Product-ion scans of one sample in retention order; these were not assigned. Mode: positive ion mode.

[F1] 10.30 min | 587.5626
587.563: 100
585.512: 7
315.196: 8
261.089: 6
200.956: 6
163.000: 12
148.989: 6
135.108: 5
107.968: 6
90.976: 6

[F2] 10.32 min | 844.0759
844.075: 100
820.563: 15
359.210: 15
341.209: 16
320.224: 12
229.146: 26
203.133: 18
200.125: 21
117.095: 15
87.047: 20

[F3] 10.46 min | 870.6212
649.424: 20
626.465: 19
359.207: 20
287.701: 20
226.956: 21
216.974: 19
204.137: 25
203.136: 22
117.098: 19
87.047: 100

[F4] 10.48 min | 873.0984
873.099: 100
871.117: 15
533.336: 31
341.204: 20
229.151: 24
203.135: 15
200.125: 23
145.089: 24
88.051: 15
87.046: 46

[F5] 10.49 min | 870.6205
430.926: 27
418.277: 27
341.209: 29
261.178: 31
229.143: 41
226.958: 43
204.136: 30
203.133: 51
145.092: 29
87.047: 100

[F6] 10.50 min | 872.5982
872.600: 100
691.586: 20
475.304: 21
341.203: 16
261.178: 16
258.172: 12
226.964: 14
203.131: 43
200.131: 14
145.090: 22

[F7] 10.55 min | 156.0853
156.086: 100
154.151: 11
154.069: 25
145.070: 8
141.062: 8
129.072: 9
128.066: 9
104.050: 9
77.045: 12
71.912: 12

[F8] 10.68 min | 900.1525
881.592: 46
878.619: 48
649.432: 41
457.290: 70
261.175: 56
258.170: 46
226.959: 100
203.133: 69
145.085: 54
87.042: 43

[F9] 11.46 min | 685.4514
685.452: 100
552.341: 2
497.289: 2
449.073: 1
398.119: 2
226.954: 1
223.085: 1
216.931: 2
158.968: 2
118.979: 1

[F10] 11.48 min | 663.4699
661.469: 18
608.416: 20
607.408: 50
552.344: 30
551.341: 66
496.281: 42
495.277: 100
439.212: 39
383.148: 21
90.979: 18

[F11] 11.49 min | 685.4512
685.451: 100
683.462: 1
609.414: 1
553.344: 1
552.342: 1
497.291: 1
440.212: 1

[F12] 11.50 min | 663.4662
663.471: 38
608.413: 26
607.409: 62
552.346: 48
551.340: 73
498.289: 19
496.281: 57
495.275: 100
439.211: 33
226.956: 34

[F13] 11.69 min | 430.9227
429.299: 23
428.309: 18
365.114: 100
355.267: 16
228.965: 16
227.032: 22
226.958: 44
161.020: 24
158.970: 71
90.978: 51

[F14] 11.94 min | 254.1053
224.144: 10
212.242: 23
173.101: 11
172.101: 58
129.069: 9
112.079: 14
107.100: 11
101.061: 29
87.046: 100
79.057: 12

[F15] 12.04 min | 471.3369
471.335: 100
303.161: 13
277.000: 12
254.097: 15
186.112: 11
184.982: 14
172.100: 18
158.963: 16
107.968: 12
103.972: 12

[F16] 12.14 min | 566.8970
565.330: 16
497.402: 14
343.228: 14
267.053: 17
241.049: 14
226.953: 100
200.126: 14
161.022: 14
158.967: 31
90.977: 37

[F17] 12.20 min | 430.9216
429.311: 26
429.228: 13
428.307: 11
365.113: 100
297.995: 9
216.131: 13
201.061: 9
177.017: 24
158.968: 49
90.978: 49

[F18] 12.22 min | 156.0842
156.084: 100
142.070: 10
141.056: 10
129.069: 20
128.066: 34
127.955: 12
121.093: 11
117.065: 12
107.020: 12
79.072: 10

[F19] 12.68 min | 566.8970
563.391: 23
365.120: 29
281.003: 18
267.055: 22
226.954: 94
193.085: 16
177.015: 22
163.000: 23
158.966: 100
90.978: 45

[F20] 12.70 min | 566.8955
544.372: 15
497.192: 17
365.108: 17
311.308: 16
267.049: 22
226.955: 100
177.041: 17
163.000: 16
158.966: 34
90.978: 26

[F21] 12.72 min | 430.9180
429.283: 16
366.113: 27
365.109: 100
227.033: 13
226.953: 49
182.969: 13
177.012: 20
158.967: 70
90.978: 60
69.091: 16

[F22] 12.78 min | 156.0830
156.083: 100
130.077: 7
129.071: 8
128.066: 9
121.089: 7
104.048: 7
103.057: 10
102.050: 9
94.066: 11
90.976: 7

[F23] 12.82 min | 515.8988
513.336: 38
315.196: 44
258.078: 37
245.114: 73
226.953: 98
213.016: 52
175.038: 38
158.968: 100
107.965: 49
90.976: 37

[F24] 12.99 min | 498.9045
365.104: 55
267.048: 18
227.032: 20
226.954: 100
216.974: 15
213.013: 20
191.034: 14
161.019: 20
158.965: 58
90.977: 45

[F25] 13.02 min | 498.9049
366.107: 15
365.108: 100
226.954: 87
186.124: 13
163.007: 17
161.021: 19
158.966: 85
148.983: 18
90.978: 31
65.991: 12

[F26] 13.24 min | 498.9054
495.800: 12
366.107: 11
365.110: 69
268.123: 24
226.955: 89
172.097: 15
162.993: 16
158.965: 100
148.982: 18
90.977: 32

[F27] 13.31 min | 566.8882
365.103: 18
357.013: 15
323.140: 15
267.046: 20
227.955: 15
226.953: 100
177.013: 18
162.999: 24
158.966: 57
90.976: 19

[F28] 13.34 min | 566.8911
367.156: 17
365.107: 14
337.100: 18
227.032: 23
226.954: 100
208.959: 13
177.010: 17
175.968: 14
159.966: 16
158.966: 70

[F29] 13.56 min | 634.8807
622.075: 14
365.104: 19
298.972: 15
267.049: 23
226.953: 100
216.974: 18
191.031: 16
158.965: 37
133.943: 13
90.975: 18

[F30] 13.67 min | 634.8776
403.035: 14
365.104: 17
298.970: 14
233.006: 12
226.953: 100
221.003: 13
177.011: 18
158.964: 72
133.095: 12
107.968: 13

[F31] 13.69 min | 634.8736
632.423: 14
362.929: 13
335.030: 15
331.234: 12
313.005: 13
284.989: 14
243.945: 13
226.951: 100
158.965: 44
90.977: 22

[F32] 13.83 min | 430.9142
429.320: 12
365.105: 100
229.975: 11
226.953: 37
162.026: 19
161.019: 30
158.964: 92
119.086: 11
91.979: 10
90.977: 48

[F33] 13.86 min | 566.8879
565.327: 17
403.010: 18
365.110: 18
309.319: 12
226.951: 100
177.010: 35
158.965: 73
156.990: 13
133.085: 15
90.975: 29

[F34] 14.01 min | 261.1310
261.131: 100
189.093: 21
164.106: 11
161.097: 16
149.063: 11
147.083: 19
146.100: 11
133.099: 13
123.044: 11
119.087: 19

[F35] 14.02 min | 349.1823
349.183: 100
347.184: 11
268.061: 28
266.188: 8
255.946: 7
231.013: 8
229.017: 9
228.022: 9
186.996: 11
146.916: 7

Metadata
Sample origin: Homo sapiens
Acquired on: maXis
Material: breast milk
Method: RPLC positive mode, maXis impact HD
Title: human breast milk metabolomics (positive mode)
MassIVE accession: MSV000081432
